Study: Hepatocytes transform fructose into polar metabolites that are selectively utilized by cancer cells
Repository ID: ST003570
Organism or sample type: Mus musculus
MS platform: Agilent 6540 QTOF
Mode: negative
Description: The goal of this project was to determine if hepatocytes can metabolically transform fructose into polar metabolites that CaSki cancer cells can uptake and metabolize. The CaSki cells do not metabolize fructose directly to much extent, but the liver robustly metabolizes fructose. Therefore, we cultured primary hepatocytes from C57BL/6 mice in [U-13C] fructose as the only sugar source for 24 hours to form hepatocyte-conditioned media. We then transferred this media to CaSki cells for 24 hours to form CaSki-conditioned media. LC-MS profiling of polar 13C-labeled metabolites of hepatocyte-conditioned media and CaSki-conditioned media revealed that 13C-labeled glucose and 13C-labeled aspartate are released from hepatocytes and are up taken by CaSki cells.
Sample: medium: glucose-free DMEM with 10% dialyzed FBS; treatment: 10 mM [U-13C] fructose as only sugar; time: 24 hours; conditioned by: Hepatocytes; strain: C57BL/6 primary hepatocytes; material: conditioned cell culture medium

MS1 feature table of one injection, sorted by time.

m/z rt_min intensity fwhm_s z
204.071 2.63 1.1e3 11 -
606.995 2.63 9.2e2 10 -
329.100 2.63 9.0e2 12 -
585.019 2.63 8.8e2 12 -
194.872 2.63 7.9e2 17 -
121.032 2.63 7.2e2 16 -
263.109 2.63 7.1e2 7 -
690.974 2.63 7.0e2 18 -
273.129 2.63 6.9e2 10 -
107.933 2.63 6.1e2 11 -
153.055 2.65 1.6e3 14 -
281.108 2.65 1.2e3 13 -
703.215 2.65 1.2e3 8 -
413.079 2.65 8.9e2 23 -
279.072 2.65 8.2e2 5 -
149.004 2.65 8.1e2 5 -
288.980 2.65 7.9e2 21 -
725.198 2.65 7.3e2 13 -
189.946 2.65 6.9e2 8 -
260.885 2.65 6.7e2 13 -
538.982 2.65 6.6e2 15 -
133.012 2.65 6.4e2 7 -
342.102 2.66 1.9e3 27 -
117.958 2.66 9.6e2 25 -
411.041 2.66 7.5e2 15 -
435.059 2.66 7.1e2 14 -
622.971 2.66 6.8e2 10 -
214.838 2.68 8.8e2 17 -
411.050 2.68 8.3e2 15 -
160.065 2.70 7.5e2 6 -
324.982 2.71 1.3e3 66 -
707.188 2.71 7.3e2 20 -
342.604 2.71 7.3e2 10 -
272.022 2.71 5.8e2 7 -
612.808 2.71 5.6e2 8 -
224.025 2.73 1.2e3 16 -
687.212 2.73 8.6e2 15 -
221.015 2.73 8.2e2 11 -
294.184 2.73 7.7e2 26 -
95.064 2.73 7.6e2 10 -
628.780 2.73 6.3e2 12 -
706.957 2.73 6.2e2 14 -
544.970 2.75 8.8e2 12 -
168.967 2.75 7.8e2 7 -
183.066 2.75 7.4e2 6 -
117.961 2.75 7.3e2 10 -
288.987 2.75 7.2e2 13 -
417.069 2.75 6.5e2 6 -
111.005 2.76 8.1e2 6 -
74.023 2.76 7.8e2 14 -
339.202 2.76 7.3e2 13 -
196.944 2.78 9.2e2 6 -
196.869 2.78 6.2e2 11 -
290.995 2.78 5.9e2 14 -
273.021 2.80 1.2e3 9 -
133.027 2.80 8.2e2 9 -
442.117 2.81 1.6e3 13 -
379.102 2.81 9.0e2 18 -
184.074 2.81 7.0e2 6 -
667.198 2.83 1.4e3 15 1
461.902 2.83 7.2e2 15 -
338.056 2.83 7.0e2 9 -
191.993 2.83 6.9e2 6 -
268.928 2.83 5.6e2 10 -
383.109 2.85 9.9e2 10 -
522.814 2.85 9.3e2 32 -
290.107 2.85 5.7e2 11 -
417.076 2.86 1.3e3 8 -
280.992 2.86 7.0e2 8 -
122.004 2.86 6.4e2 14 -
107.937 2.86 6.0e2 10 -
57.058 2.88 9.1e2 11 -
238.980 2.88 8.2e2 13 -
117.958 2.90 8.7e2 12 -
238.931 2.90 8.5e2 6 -
161.955 2.90 7.8e2 12 -
121.036 2.90 6.6e2 16 -
400.872 2.91 1.3e3 17 -
304.068 2.91 1.0e3 12 -
117.051 2.91 1.0e3 16 -
206.916 2.91 9.7e2 10 -
347.112 2.91 9.0e2 7 -
295.156 2.91 7.3e2 8 -
145.978 2.93 1.7e3 8 -
762.618 2.93 6.4e2 11 -
444.207 2.93 5.7e2 12 -
301.059 2.95 8.6e2 9 -
544.977 2.95 7.4e2 9 -
169.100 2.95 7.4e2 12 -
237.127 2.95 6.9e2 16 -
189.944 2.95 6.6e2 12 -
194.875 2.95 6.3e2 8 -
651.818 2.95 5.7e2 13 -
145.075 2.96 1.5e3 7 -
456.840 2.96 1.3e3 21 -
326.856 2.96 1.0e3 46 -
350.126 2.96 1.0e3 12 -
347.117 2.96 9.0e2 5 -
440.868 2.96 8.7e2 13 -
982.014 2.96 8.2e2 6 -
